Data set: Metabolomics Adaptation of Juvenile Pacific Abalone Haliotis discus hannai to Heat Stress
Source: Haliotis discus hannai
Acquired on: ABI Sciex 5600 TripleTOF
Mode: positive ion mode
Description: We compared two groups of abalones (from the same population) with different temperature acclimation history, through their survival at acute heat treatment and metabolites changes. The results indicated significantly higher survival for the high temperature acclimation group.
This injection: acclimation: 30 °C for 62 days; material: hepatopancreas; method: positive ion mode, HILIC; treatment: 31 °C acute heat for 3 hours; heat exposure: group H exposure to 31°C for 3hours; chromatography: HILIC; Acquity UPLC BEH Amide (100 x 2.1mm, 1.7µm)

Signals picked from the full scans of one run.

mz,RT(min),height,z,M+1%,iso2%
460.360,2.08,3.5e3,-,-,-
306.163,2.08,3.4e3,-,-,-
878.554,2.08,2.9e3,1,59,-
439.228,2.08,2.7e3,-,-,-
187.107,2.08,2.5e3,-,-,-
239.148,2.08,1.9e3,-,-,-
991.545,2.09,1.5e4,1,52,-
718.534,2.09,1.4e4,1,40,-
523.239,2.09,8.5e3,-,-,-
850.521,2.09,7.5e3,1,63,-
530.342,2.09,7.2e3,1,29,-
826.529,2.09,5.7e3,1,57,-
502.310,2.09,5.4e3,-,-,-
652.408,2.09,5.3e3,1,36,-
188.065,2.09,4.5e3,-,-,-
1013.527,2.09,3.8e3,1,38,-
257.302,2.09,3.8e3,-,-,-
337.108,2.09,2.8e3,-,-,-
398.289,2.09,2.3e3,-,-,-
649.226,2.09,1.9e3,1,55,-
828.548,2.10,1.3e4,1,51,-
475.323,2.10,8.1e3,-,-,-
702.504,2.10,7.6e3,1,37,-
708.541,2.10,7.5e3,-,-,-
860.611,2.10,6.7e3,1,46,-
862.627,2.10,6.3e3,1,47,-
858.593,2.10,4.8e3,-,-,-
856.575,2.10,4.6e3,1,64,-
585.320,2.10,2.9e3,-,-,-
698.473,2.10,2.6e3,-,-,-
677.377,2.10,2.1e3,-,-,-
848.612,2.10,2.0e3,-,-,-
830.563,2.12,2.0e4,1,50,-
494.345,2.12,1.6e4,-,-,-
800.518,2.12,1.2e4,1,58,-
446.346,2.12,9.6e3,1,48,-
792.585,2.12,6.5e3,-,-,-
820.580,2.12,5.6e3,1,63,-
690.503,2.12,5.6e3,1,44,-
583.235,2.12,4.2e3,1,34,-
